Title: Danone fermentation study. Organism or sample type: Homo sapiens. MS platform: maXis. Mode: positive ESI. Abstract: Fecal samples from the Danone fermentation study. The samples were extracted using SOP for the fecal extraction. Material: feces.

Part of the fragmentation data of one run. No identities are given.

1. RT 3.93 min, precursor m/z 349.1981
strong (>30%): 349.1997
medium (5-30%): 101.0611
weak (<5%): 97.0276 105.0293 113.0626 125.0617 125.0929 132.0802 149.0966 156.1104 159.0938 165.0591 167.0625 173.0184 179.1105 191.1055 195.1361 201.0865 212.0159 223.1292 233.0888 233.1141 249.1079 259.2019 265.1074 276.1254 279.2303 293.2087 306.1343 311.7346 316.0931 326.1057 331.1922 338.7032 347.1697 347.1989

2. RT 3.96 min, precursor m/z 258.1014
strong (>30%): 163.0740 197.0119 215.0213 258.1005
medium (5-30%): 105.0308 106.0361 117.0899 160.9940 164.0770 179.0005 185.0647 197.0834 206.0866 209.0652 239.1278 240.1373
weak (<5%): 133.0146 133.0492 144.1049 148.0548 153.0937 154.0771 163.1057 165.0831 179.9866 187.0696 191.0529 192.0599 198.0146 200.1384 213.1436 216.0282 231.1383 240.1983 252.0961 256.2620

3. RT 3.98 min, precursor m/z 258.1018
strong (>30%): 105.0346 163.0753 164.0788 197.0129 215.0231 258.1025
medium (5-30%): 106.0379 107.0355 116.0667 117.0950 119.0851 121.1022 123.0417 137.1338 139.0547 141.0676 149.0903 154.0778 163.0334 171.0922 179.0025 179.0816 190.0726 199.0850 199.1496 203.1434 206.0884 207.0507 209.0674 210.0553 213.1344 219.0178 231.1187 232.1161 240.1291 240.9011

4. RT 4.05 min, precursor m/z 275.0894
strong (>30%): 275.0914
medium (5-30%): 149.1285 173.1163 216.0897 263.0920
weak (<5%): 81.0689 83.0536 85.0270 95.0843 97.0624 101.0627 107.8624 135.1185 136.9295 145.0977 167.1089 179.0719 179.1399 189.0561 191.1860 205.0420 208.0463 217.0796 217.1207 226.1128 229.1301 236.1748 241.1790 244.0851 247.0937 251.0950 253.1291 257.1205 257.1571 259.1311 265.1284

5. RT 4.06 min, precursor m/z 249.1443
strong (>30%): 249.1455
medium (5-30%): 133.1067 135.1182 176.0565 189.0437 205.1158 205.1699 208.1225 215.0217 225.0790 233.1533 236.1156
weak (<5%): 91.0551 95.0820 131.0790 132.0793 151.1164 156.0736 178.0201 203.1359 213.1799 214.1243 214.1562

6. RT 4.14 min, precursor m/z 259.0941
strong (>30%): 259.0923
medium (5-30%): 163.1169 205.0024
weak (<5%): 124.9914 133.0288 137.0926 139.0578 149.0675 170.0590 172.9573 181.0558 184.0353 191.0849 192.0540 205.0558 209.1239 213.1029 215.0247 218.9868 223.0890 225.1448 229.0693 232.0654 243.8952 245.1061 247.1493 250.1487 255.0940 256.2257

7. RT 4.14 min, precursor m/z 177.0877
strong (>30%): 177.0903
medium (5-30%): 97.0270 113.9624 119.0852 122.0159 130.9156 172.9530

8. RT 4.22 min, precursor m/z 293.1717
strong (>30%): 293.1685
medium (5-30%): 81.0698 93.0720 95.0879 105.0390 111.0788 114.1040 121.0974 123.0355 123.0986 147.1128 155.0947 177.0673 177.9624 181.1242 183.0336 183.0984 185.1169 192.1078 199.1476 215.0674 215.0927 225.1007 232.1380 233.1573 235.0532 235.1306 249.1891 254.1001 256.1791 257.1433 271.1107 275.2004 280.0984 291.0729 291.1506

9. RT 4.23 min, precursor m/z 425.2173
strong (>30%): 425.2177
medium (5-30%): 119.0848 129.1042 155.0746 161.0420 162.9764 179.1078 187.1052 205.0444 207.0316 225.1512 273.1302 281.0759 283.1575 291.1177 307.0211 330.6814 333.1642 348.1137 367.1895 384.8930 398.2610 416.7345 423.0405 423.2003 423.2586
weak (<5%): 99.0264 137.1312 153.0860 171.1128 185.1502 206.1116 267.1591 301.2189 334.0947 404.6851

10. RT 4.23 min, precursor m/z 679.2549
strong (>30%): 337.1052 365.1353 366.1402
medium (5-30%): 337.2016 338.1039 365.0922
weak (<5%): 159.0818 163.0825 258.0448 281.1878 296.1511 305.1371 331.0746 332.8911 335.1880 335.2191 345.1895 345.8809 349.2080 351.2073 362.8220 365.1855 365.9490 366.1034 366.9899 367.1628 367.2169 389.1871 442.2317 497.1089 674.6535 675.3126 677.1204 677.2665 677.3094 677.3475

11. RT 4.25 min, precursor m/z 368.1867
strong (>30%): 366.1414 368.1884
medium (5-30%): 99.0484 105.0352 105.0720 119.8896 121.0694 125.0944 134.0293 139.1133 149.0980 150.0560 153.1021 159.0615 167.0912 187.1511 195.1142 229.0758 241.0087 251.0676 262.1146 269.0153 277.2129 281.1368 291.1047 293.1479 293.2272 308.1360 309.1766 322.1889 323.1393 339.1378 341.0851 343.1778 349.2349 351.9911

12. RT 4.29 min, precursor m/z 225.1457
strong (>30%): 202.1071 225.1464
medium (5-30%): 81.0351 81.0686 93.0723 105.0310 106.0367 109.0280 116.9789 127.1121 137.9643 138.1005 139.1102 143.1132 150.9876 155.0366 168.9941 171.0190 172.0034 176.0928 179.0836 194.1061 197.1901 201.9408 202.0704 207.1507 208.1416 209.0124 212.1203 219.0904
weak (<5%): 177.0407 183.0797 197.9760

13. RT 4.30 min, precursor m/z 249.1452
strong (>30%): 249.1451
medium (5-30%): 86.0979 115.1140 130.9998 135.9687 143.0844 177.0436 178.0939 179.1021 181.0950 186.0800 191.0205 202.1629 208.0510 211.0642 229.0390 238.0696 239.1121 240.1055

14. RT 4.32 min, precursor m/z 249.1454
strong (>30%): 249.1465
medium (5-30%): 133.9712 134.0251 140.1186 161.0885 166.0995 168.9543 173.1357 174.9968 187.0018 197.0091 205.1228 213.0735 216.0444 229.0470 231.0999 231.1342 238.9246 247.1254

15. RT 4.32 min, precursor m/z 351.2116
strong (>30%): 351.2166
medium (5-30%): 165.0978 179.1585 224.1070 247.1644 256.0616 291.1996 305.1521 349.2056
weak (<5%): 105.0320 124.0875 124.9890 133.0850 151.0336 158.1045 163.9977 175.0342 181.0145 193.1249 207.1409 213.0521 224.0764 229.0583 231.1072 239.0512 245.0674 272.1234 277.1527 285.0928 291.1001 309.8822 312.2466 330.1976 332.3683 332.8305 332.9104

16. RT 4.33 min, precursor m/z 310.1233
strong (>30%): 100.0226 116.0164 166.9561
medium (5-30%): 82.9889 99.0434 105.0331 118.0327 139.0566 139.1141 161.0995 165.1277 168.9576 194.0191 197.9990 199.0065 209.2336 217.0771 219.1351 223.0151 224.1093 253.1431 254.0573 255.0636 256.0703 265.2202 273.1906 275.2004 279.0836 280.2024 281.1909 291.1889 292.1195 293.2147 294.2166 308.1730 308.2091

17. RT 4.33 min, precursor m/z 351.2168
strong (>30%): 351.2132
medium (5-30%): 138.1366 168.0794 204.1484 207.0408 229.1040 294.0606 341.6726 349.1912
weak (<5%): 81.0674 83.0418 121.0991 133.1006 149.0364 156.0938 159.1005 191.1463 195.1004 205.0731 205.0947 222.1401 226.9876 239.1423 242.8763 253.1084 253.1881 265.0505 269.1063 273.0058 287.1133 291.1881 307.2283 316.6771 319.1893 332.1872 334.6584

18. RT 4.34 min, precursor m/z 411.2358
strong (>30%): 411.2379
medium (5-30%): 99.0388 105.0689 135.1079 136.1126 137.0622 143.1080 147.0268 149.0586 149.0995 153.0580 193.1230 198.0973 207.1295 211.0671 237.1536 246.1220 251.1365 261.1197 273.2247 291.1048 335.2291 341.0610 347.2693 353.1691 356.1847 359.1140 363.2541 373.2496 385.1655 387.2092 395.2402 395.2626 400.1721 404.0881 409.2575

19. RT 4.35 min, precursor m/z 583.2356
strong (>30%): 267.1524 583.2322
medium (5-30%): 83.0313 105.0671 129.0655 139.1130 169.0535 196.1101 201.1272 245.0762 257.1297 257.1573 262.1201 275.1227 283.0817 293.1278 331.1839 337.1020 338.1025 357.6606 375.1498 377.0493 393.0496 403.1758 429.2630 463.1870 464.2116 523.2216 551.3090 563.1531 564.1922 573.2004 580.3569 581.2747 581.3191 581.3668

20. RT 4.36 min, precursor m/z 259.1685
strong (>30%): 81.0693 86.9886 109.0598 142.9454 147.1207 159.1195 167.1064 176.0238 179.0046 180.9334 199.1457 199.1758 202.1098 204.1191 208.1837 212.1689 213.1510 229.0769 235.0481 238.1114 240.2668 240.3037 256.1588

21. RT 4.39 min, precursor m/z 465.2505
strong (>30%): 463.2675 465.2450
medium (5-30%): 117.0582 120.0428 123.0420 125.0588 149.1374 151.0420 167.0326 181.0134 191.1345 203.0593 215.1360 237.1061 239.1393 239.1731 245.0575 256.9077 259.1500 260.1015 305.1316 309.9763 318.0575 332.1107 351.1137 357.6617 398.2070 402.2264 403.2201 418.3523 428.2913 429.2617 439.1864 445.2690 463.2364 463.3023

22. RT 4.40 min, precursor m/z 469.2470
strong (>30%): 467.2243 467.2610 469.2413
medium (5-30%): 84.0825 151.0276 165.0470 181.1295 189.1694 211.1696 215.0267 219.1766 225.1144 235.1325 249.0826 251.1456 255.1298 267.7015 278.2098 281.1413 297.1921 321.2145 325.1451 354.6510 357.2274 357.2882 370.1364 397.2613 397.7442 414.9679 416.2821 431.2467 437.7062 449.1782 451.2691 452.2530 467.1903

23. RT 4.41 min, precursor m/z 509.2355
strong (>30%): 506.3216 509.2411
medium (5-30%): 102.0396 139.0196 143.1000 147.1142 157.1049 163.0566 179.0073 198.1395 218.1498 220.0267 221.1163 227.1466 229.0764 241.0718 241.1068 267.1561 274.0964 296.1000 315.2056 331.0213 341.1613 349.1430 351.1594 355.0533 356.1554 388.2876 395.0975 433.2152 453.2255 467.0563 473.2820 498.0822 507.2595 507.3191

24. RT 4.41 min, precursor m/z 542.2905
strong (>30%): 162.1120 542.2891
medium (5-30%): 109.0624 117.0679 133.0971 147.1943 148.0778 163.1104 167.1051 196.0628 201.1020 201.9919 203.1157 223.1322 227.0695 239.1559 262.0703 277.1027 337.1054 346.2021 373.1467 451.0486 463.1654 471.3536 473.1873 483.1870 483.2200 507.5181 521.3239 522.1313 527.3041 539.2617 539.3275 539.3624 540.0085 540.3007

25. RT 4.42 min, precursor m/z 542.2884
strong (>30%): 162.1135
medium (5-30%): 129.0687 163.1170 227.1267 259.0136 262.1194 289.2135 337.1042 381.1791 383.1949 483.2436 498.9913 539.2703 542.2916
weak (<5%): 99.0790 139.0807 190.9962 228.1067 233.0825 237.0682 261.1130 268.1145 301.1687 378.9414 380.2124 387.2491 419.1879 461.1312 484.2192 506.2521 507.3618 507.5048 516.4995 524.3833 534.7958 540.2104

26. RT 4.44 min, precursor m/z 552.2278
strong (>30%): 395.2289 413.2350 529.2123 530.2171 549.2975 549.3762
medium (5-30%): 133.0832 153.0915 181.0193 189.1243 191.0682 202.1658 209.0850 237.0882 243.0562 247.1466 259.1382 274.8920 308.2000 321.1997 335.1797 337.1107 347.0659 365.1497 374.8328 431.2500 445.2331 451.0459 493.1893 511.2037 522.4622 547.2237 549.2350 550.2679 550.3047 550.3868

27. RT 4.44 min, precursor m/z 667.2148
strong (>30%): 337.1053 353.1008
medium (5-30%): 338.1082 354.1016
weak (<5%): 104.0022 121.0299 122.0893 180.0518 205.0870 287.1680 290.1527 294.1168 318.1758 322.2020 325.1960 333.1711 333.1962 335.1577 351.2056 353.0370 353.2270 354.0685 355.1086 397.1361 460.1831 465.2678 483.2456 506.2166 524.9940 574.2740 575.2607 577.2864 622.0222 651.2345 660.0854 665.3257

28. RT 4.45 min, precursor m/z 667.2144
strong (>30%): 337.1053 353.0989
medium (5-30%): 338.1080 354.1019
weak (<5%): 123.0437 129.0944 171.1168 248.1310 304.6994 327.1158 335.2243 337.0506 337.1970 349.1785 351.2234 353.2263 354.2272 355.0996 355.2508 357.1295 357.2797 368.2607 397.2601 435.2688 443.1262 448.0580 501.8498 511.1647 529.2252 553.1646 563.7213 587.6750 660.7494 664.3495 664.4038 665.3566

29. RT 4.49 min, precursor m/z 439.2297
strong (>30%): 439.2329
medium (5-30%): 192.1333 245.1376 252.1210 258.0315 339.2239 422.2817 436.2564 437.2100 437.2496
weak (<5%): 109.0551 109.0990 120.0883 151.1109 153.0910 163.1136 167.0242 193.1242 204.1711 209.0473 213.1029 231.2150 238.1696 242.1001 250.1420 253.0647 266.1308 269.1896 276.1914 277.2148 300.2115 341.6599 370.7580 376.1464 379.1610 425.2919

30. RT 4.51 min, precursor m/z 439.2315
strong (>30%): 439.2287
medium (5-30%): 117.0936 123.1182 215.0207 264.7707 323.1291 436.2796 437.2458
weak (<5%): 83.0844 109.0645 136.0115 145.1055 155.0920 157.0841 163.0760 166.9399 167.0854 195.1003 203.1033 220.1907 225.0377 231.1171 233.0464 239.1302 243.1710 263.0829 279.1430 301.0277 334.1022 336.1855 339.1213 368.6654 388.2098 390.1603 432.1534 436.1971

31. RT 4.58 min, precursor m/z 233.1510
strong (>30%): 233.1516
medium (5-30%): 93.0719 160.0731 163.0294 175.1472 183.0962 200.0573 209.0655 213.1117 215.0247 218.0671
weak (<5%): 102.0176 105.0093 108.9588 109.0575 133.9669 135.1223 136.0727 136.9894 137.0260 145.0182 163.0698 163.0991 174.0007 189.1704 191.0866 192.0851 193.9325 202.0356 206.1314 211.0252 213.0409 215.1163 220.1164 221.1143 228.9761

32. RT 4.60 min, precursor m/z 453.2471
strong (>30%): 451.2601 453.2465
medium (5-30%): 81.0686 82.0750 127.1051 140.9869 149.0975 163.1132 185.1380 189.1292 212.9657 213.1335 215.1055 215.1464 219.1648 227.1267 227.1817 231.0989 235.1277 247.1680 258.1388 259.0970 261.1096 282.1583 296.0791 387.0351 393.1642 399.2756 408.2730 409.2261 414.3009 419.2314 442.7090 450.2893 451.0489 451.2093

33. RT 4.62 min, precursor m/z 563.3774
strong (>30%): 563.3723
medium (5-30%): 293.1665 337.1085 561.2704 561.3364
weak (<5%): 85.0275 93.0164 111.0821 122.1067 218.1496 233.1165 252.2096 261.1097 278.1862 291.1244 316.2018 352.0827 359.1175 363.2187 365.1479 373.1801 376.1898 379.2313 395.1661 415.2372 422.2529 423.2648 428.1619 438.0996 482.9962 488.2324 489.2372 489.3490 527.2064 529.2944 557.9692

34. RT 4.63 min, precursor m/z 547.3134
strong (>30%): 337.1027
medium (5-30%): 125.0951 127.0282 128.9868 149.0072 171.0995 183.1042 187.1077 227.1267 231.0494 233.0725 233.1288 261.1056 277.1754 293.0915 293.1754 303.2035 306.2247 333.1663 336.9965 338.1057 387.2064 387.2445 388.2073 388.2446 429.6887 433.1612 469.0429 487.2965 512.2888 527.2495 527.3544 527.9599 529.3109 545.3033 545.3390

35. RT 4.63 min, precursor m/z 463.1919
strong (>30%): 463.1945
medium (5-30%): 105.0306 124.0758 130.0475 161.0848 193.1465 204.1281 219.1783 223.0722 229.1215 236.1081 244.1381 265.1808 267.1287 293.1650 294.0898 304.1996 305.1322 327.1786 337.1760 343.1085 348.0811 348.1109 349.1971 371.6743 397.2249 401.1018 419.0675 423.0996 436.7912 443.3777 444.2214 445.2708 460.2635 461.2221 461.2837

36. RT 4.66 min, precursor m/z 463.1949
strong (>30%): 463.1987
medium (5-30%): 139.0049 153.0891 163.0779 172.1997 175.1124 176.0765 187.0259 188.9675 199.0644 206.1329 219.1054 219.1743 227.1229 227.1787 233.0866 243.1641 250.1475 252.1204 261.1081 269.1846 273.1054 280.2623 290.1346 308.1184 310.6652 344.6811 363.1381 385.2210 418.1087 426.1812 431.1447 442.3412 443.2613 461.2461 461.3151

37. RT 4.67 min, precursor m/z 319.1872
strong (>30%): 317.1725 317.2120 319.1898
medium (5-30%): 109.0267 129.0938 137.0955 149.0579 150.0698 171.1281 177.0852 185.1089 199.0079 200.9431 202.0429 203.0573 210.1077 213.0217 220.9222 223.1392 230.2098 243.1685 251.1605 254.2005 256.2690 263.1010 263.1275 278.1456 291.1508 297.1296 303.1638 303.1893 305.0229 308.0929 311.1433 314.8350 317.0976

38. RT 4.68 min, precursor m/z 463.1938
strong (>30%): 463.1944
medium (5-30%): 112.0806 149.1339 161.1297 173.0947 174.8992 176.1562 179.1030 180.1389 181.1163 183.0911 204.0806 204.1118 211.1597 223.0924 245.1020 255.2071 257.1848 262.2499 266.1723 280.2687 293.1485 295.9934 298.1681 305.1758 347.1263 362.2771 388.2781 422.1992 425.2520 444.2550 447.3184 460.2622 461.2188 461.2845 461.3404

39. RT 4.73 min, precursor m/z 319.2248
strong (>30%): 319.2232
medium (5-30%): 149.0611 301.1738 317.1778 317.2121
weak (<5%): 87.0799 95.0640 109.0967 121.1017 127.1141 133.1058 149.1302 151.0915 153.0921 155.1087 161.0584 171.1209 173.1164 174.0481 203.1056 210.1071 211.1482 225.1115 227.0764 228.9764 229.1222 229.1501 247.9725 248.2648 260.1293 263.0767 268.1454 277.2428 278.0544 298.1166 311.1082

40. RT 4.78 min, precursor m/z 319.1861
strong (>30%): 319.1847
medium (5-30%): 99.0795 107.0874 126.1055 138.0428 141.0894 150.0644 151.0620 170.0580 170.1151 173.1203 184.1333 194.0707 201.1666 217.9893 228.0627 238.0712 239.1624 246.9895 255.0974 259.0846 259.1341 262.1063 271.1698 274.1689 304.9209 317.1788 317.2686
weak (<5%): 120.9850 147.1203 149.0624 207.0811 233.0849 233.1239 264.2560 281.1555
